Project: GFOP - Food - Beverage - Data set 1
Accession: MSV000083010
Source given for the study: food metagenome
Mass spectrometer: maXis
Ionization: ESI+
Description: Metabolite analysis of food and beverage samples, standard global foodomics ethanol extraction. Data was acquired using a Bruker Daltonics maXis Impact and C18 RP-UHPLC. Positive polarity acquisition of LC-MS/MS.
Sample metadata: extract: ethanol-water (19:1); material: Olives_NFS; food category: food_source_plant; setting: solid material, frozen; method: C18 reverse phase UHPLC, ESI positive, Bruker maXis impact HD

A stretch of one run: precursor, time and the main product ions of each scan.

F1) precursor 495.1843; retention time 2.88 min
strong (>30%): 251.091
medium (5-30%): 114.103 249.069 252.090 267.084
weak (<5%): 97.080

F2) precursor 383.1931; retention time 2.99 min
strong (>30%): 114.104
medium (5-30%): 97.078 115.105 208.140 248.140 307.175
weak (<5%): 119.052 137.061 289.170

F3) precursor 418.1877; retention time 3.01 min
strong (>30%): 178.087 418.188
medium (5-30%): 87.044 114.104 165.055 332.151
weak (<5%): 137.064 146.059 151.042 179.091 284.092 300.119 314.137 333.152

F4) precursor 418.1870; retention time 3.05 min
strong (>30%): 114.104 178.087 418.187
medium (5-30%): 97.078 165.055 332.152
weak (<5%): 137.058 146.060 151.040 164.070 282.111 284.093 314.139 333.144

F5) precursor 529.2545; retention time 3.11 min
strong (>30%): 114.103 264.123 529.253
medium (5-30%): 178.087 220.132 252.124 265.129 266.137 276.128 278.139 283.117 443.215 485.263 486.265

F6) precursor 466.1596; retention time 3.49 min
strong (>30%): 114.103 250.109 404.171
medium (5-30%): 72.083 97.078 137.058 163.040 164.071 236.095 239.090 304.120 390.157 405.175 464.191

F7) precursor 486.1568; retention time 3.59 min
strong (>30%): 114.103 332.100 446.089
medium (5-30%): 97.077 115.107 137.063 163.041 178.085 207.125 208.135 333.104 445.236 447.090 484.217

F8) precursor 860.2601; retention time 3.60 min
strong (>30%): 552.150 860.260
medium (5-30%): 553.154 554.156 714.208
weak (<5%): 114.105 466.112 715.198

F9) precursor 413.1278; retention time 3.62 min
strong (>30%): 114.103 137.062
medium (5-30%): 72.083 97.078 164.070 192.102 193.109 206.118 208.132 266.141 298.106 332.103 371.200 372.203

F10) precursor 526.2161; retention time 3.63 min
strong (>30%): 114.103
medium (5-30%): 97.078 115.105 137.061 206.120 220.135 390.155
weak (<5%): 72.082 119.048 148.112 207.123 252.125 372.143 524.198

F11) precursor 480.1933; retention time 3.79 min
strong (>30%): 163.039
medium (5-30%): 114.103 137.060 164.043 245.121 325.092
weak (<5%): 97.077 135.044 145.029 181.051 307.084 326.096

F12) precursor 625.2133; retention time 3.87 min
strong (>30%): 622.029
medium (5-30%): 163.040 325.093 540.007 558.018 623.031
weak (<5%): 114.103 164.043 393.971 455.988 475.994 477.990

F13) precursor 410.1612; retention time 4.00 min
strong (>30%): 137.060 188.071 274.108 410.160
medium (5-30%): 87.045 114.103 119.050 170.062 189.075 248.092 275.112 324.124
weak (<5%): 97.075 138.063

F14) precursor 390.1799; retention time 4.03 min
strong (>30%): 114.103 137.060
medium (5-30%): 91.056 97.078 119.050 138.063 167.069 180.102 193.088 251.117 304.147
weak (<5%): 175.077 178.089 266.140

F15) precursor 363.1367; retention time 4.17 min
strong (>30%): 137.061 303.114 304.120
medium (5-30%): 91.056 114.104 119.050 121.065 138.063 165.054 276.089 305.125 363.135
weak (<5%): 120.081 277.096

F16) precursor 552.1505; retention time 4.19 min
strong (>30%): 466.114 552.151
medium (5-30%): 467.117
weak (<5%): 87.045 114.103 137.060 251.116 406.091 434.088 468.119

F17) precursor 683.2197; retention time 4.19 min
strong (>30%): 114.103
medium (5-30%): 115.105 137.060 329.068 579.209 580.212 683.221
weak (<5%): 97.077

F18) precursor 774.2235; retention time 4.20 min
strong (>30%): 466.114
medium (5-30%): 114.104 137.060 165.055 467.117 468.119 628.165
weak (<5%): 85.027 629.173 630.164 772.312

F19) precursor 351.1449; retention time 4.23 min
strong (>30%): 137.061
medium (5-30%): 91.056 114.104 119.050 138.065 305.131 307.142
weak (<5%): 109.065 120.083 121.066 164.072 277.095 292.123 323.139

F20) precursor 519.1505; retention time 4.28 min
strong (>30%): 114.104 137.061 147.044
medium (5-30%): 97.075 119.049 120.080 121.067 148.048 151.040 164.072 178.087 192.101 339.120 517.224

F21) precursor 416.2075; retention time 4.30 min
strong (>30%): 137.060 280.155 416.208
medium (5-30%): 91.056 114.103 119.049 166.087 281.159 414.191
weak (<5%): 121.065 236.163 266.135 302.137 328.154

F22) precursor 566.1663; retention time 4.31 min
strong (>30%): 566.166
medium (5-30%): 163.040 177.055 178.087 480.129 481.132
weak (<5%): 114.103 137.060 145.029 151.039 178.060 264.124 321.096 339.108

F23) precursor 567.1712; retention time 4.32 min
strong (>30%): 177.055
medium (5-30%): 114.104 145.030 151.040 163.039 178.059 178.087 321.100 339.108 480.129 481.134 567.168
weak (<5%): 137.060 264.123

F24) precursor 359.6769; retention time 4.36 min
strong (>30%): 137.061
medium (5-30%): 91.056 114.103 119.050 121.067 138.063 147.045 151.040 164.069 165.054 178.087 179.093 194.116 240.127

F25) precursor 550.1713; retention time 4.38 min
strong (>30%): 550.170
medium (5-30%): 114.103 137.060 147.045 178.087 264.123 464.134 465.140
weak (<5%): 151.040 265.127 287.055 312.088 398.123 432.108

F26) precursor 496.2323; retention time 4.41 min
strong (>30%): 114.102 137.061 496.234
medium (5-30%): 121.067 147.045 207.128 258.149 273.170 274.144 332.116 360.179 410.194 494.145 494.220

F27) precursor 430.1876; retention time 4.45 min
strong (>30%): 114.103 137.060 430.186
medium (5-30%): 91.056 119.051 120.083 121.063 132.081 138.062 178.087 179.097 192.104 206.121 316.120

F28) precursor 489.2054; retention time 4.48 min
strong (>30%): 236.092 415.187
medium (5-30%): 114.104 137.061 150.054 166.087 178.087 210.078 237.101 250.110 302.141 371.198 397.177 416.191

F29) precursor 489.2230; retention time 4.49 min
strong (>30%): 137.059 166.088 236.092 415.186 416.190
medium (5-30%): 114.104 150.056 178.088 210.076 237.098 238.108 250.108 251.113 371.197

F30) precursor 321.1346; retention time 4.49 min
strong (>30%): 119.049 137.060
medium (5-30%): 91.056 106.067 114.104 120.080 121.064 138.061 151.041 176.141 247.125 293.128

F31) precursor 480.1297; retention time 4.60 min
strong (>30%): 178.087 480.131
medium (5-30%): 114.104 137.061 146.061 147.043 179.091 303.052 448.106
weak (<5%): 119.049 121.064 164.073 329.071 478.223

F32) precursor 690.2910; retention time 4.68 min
strong (>30%): 690.291
medium (5-30%): 554.237
weak (<5%): 114.103 137.060 272.167 329.068 418.187 468.202 510.249 555.242 556.252 604.256 687.312 688.274

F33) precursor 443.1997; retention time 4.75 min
strong (>30%): 247.123 307.145 443.197
medium (5-30%): 114.103 137.060 248.130 308.148
weak (<5%): 105.069 119.049 121.063 178.089 305.129 440.239 441.186

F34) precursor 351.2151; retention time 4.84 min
strong (>30%): 351.215
medium (5-30%): 91.057 119.050 121.065 137.060
weak (<5%): 114.105 123.049 164.073 165.051 165.078 178.086 192.105 234.149 305.068

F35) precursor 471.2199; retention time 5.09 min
strong (>30%): 137.060 227.088 471.219
medium (5-30%): 111.046 114.105 121.066 129.057 228.093 245.138 267.120 413.172 469.174
weak (<5%): 138.065 187.096

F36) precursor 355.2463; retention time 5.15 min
strong (>30%): 355.245
medium (5-30%): 120.081 253.133 269.130 279.114 283.144 297.122 311.138 325.155 329.150 343.170
weak (<5%): 120.045 280.114 315.134

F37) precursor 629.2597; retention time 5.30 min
strong (>30%): 167.071 311.221 343.153
medium (5-30%): 114.103 137.061 312.227 325.145 339.119 341.135 344.153
weak (<5%): 164.076 168.075 205.083 329.069

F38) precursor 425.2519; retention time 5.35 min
strong (>30%): 188.071 337.119 365.152 425.250
medium (5-30%): 118.066 137.061 144.083 146.061 150.056 178.088 189.072 319.111 338.121 366.153

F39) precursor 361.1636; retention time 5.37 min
strong (>30%): 121.065 137.060
medium (5-30%): 103.054 119.048 122.068 147.047 329.186
weak (<5%): 146.057

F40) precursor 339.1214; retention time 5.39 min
strong (>30%): 339.121
medium (5-30%): 137.059 147.046 148.048
weak (<5%): 91.054 119.050 120.054 257.028

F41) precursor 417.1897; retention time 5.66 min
strong (>30%): 417.188
medium (5-30%): 137.059 233.079
weak (<5%): 134.068

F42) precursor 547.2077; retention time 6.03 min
strong (>30%): 337.119 473.172
medium (5-30%): 137.060 338.122 339.131 351.135 352.138 379.130 474.175 545.272
weak (<5%): 138.065 380.135 381.146 475.177

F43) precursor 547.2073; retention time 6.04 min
strong (>30%): 137.061 337.120 473.173
medium (5-30%): 338.122 339.127 351.135 352.139 379.129 474.172
weak (<5%): 138.064 380.130 381.225 475.181 545.270

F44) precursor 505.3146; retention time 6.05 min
strong (>30%): 502.251 503.294 505.314
medium (5-30%): 137.061 173.123 277.225 291.166 447.267

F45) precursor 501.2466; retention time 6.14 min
strong (>30%): 501.244
medium (5-30%): 121.104 137.059 195.100 259.211 277.217 295.228

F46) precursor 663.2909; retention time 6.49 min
strong (>30%): 337.275 622.029
medium (5-30%): 155.011 211.034 229.048 234.978 338.278 623.037
weak (<5%): 109.102 149.134 339.285 401.064 473.266 540.003

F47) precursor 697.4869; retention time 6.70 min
strong (>30%): 697.487

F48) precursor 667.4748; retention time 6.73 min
strong (>30%): 667.477
medium (5-30%): 622.028
weak (<5%): 279.228 280.239 339.289 465.363 540.003 623.032 664.445 665.463

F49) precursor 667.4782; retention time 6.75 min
strong (>30%): 622.029 667.476
medium (5-30%): 339.291 623.035
weak (<5%): 279.224 338.274 340.293 477.980 540.000 664.460 665.457

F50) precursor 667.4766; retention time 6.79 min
strong (>30%): 667.477
medium (5-30%): 622.030 664.447 665.457
weak (<5%): 339.290 340.297 558.004 623.037 663.455

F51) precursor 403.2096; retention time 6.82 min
strong (>30%): 108.081
medium (5-30%): 403.213

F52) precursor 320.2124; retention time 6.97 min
strong (>30%): 241.076 259.086 277.096
medium (5-30%): 83.084 97.098 133.102 175.148 199.062 217.076 231.091 247.084 260.084 309.172

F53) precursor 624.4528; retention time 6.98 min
strong (>30%): 622.029
medium (5-30%): 540.007 624.453
weak (<5%): 477.990 558.018

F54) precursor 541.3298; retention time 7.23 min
strong (>30%): 485.263 539.319
medium (5-30%): 104.108 146.983 339.292 486.264
weak (<5%): 86.099 109.105 184.079 311.191 340.296 441.243 504.346 541.328

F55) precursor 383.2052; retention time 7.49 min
strong (>30%): 283.145 383.203
medium (5-30%): 227.085 267.121 271.083 281.138 327.141
weak (<5%): 381.260

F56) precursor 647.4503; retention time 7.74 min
strong (>30%): 647.450
weak (<5%): 133.088 459.280 645.428

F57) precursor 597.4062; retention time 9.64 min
strong (>30%): 597.409

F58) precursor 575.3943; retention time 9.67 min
strong (>30%): 575.393
weak (<5%): 575.838

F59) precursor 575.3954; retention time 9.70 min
strong (>30%): 575.396
medium (5-30%): 333.188

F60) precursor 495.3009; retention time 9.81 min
strong (>30%): 495.301
medium (5-30%): 184.075
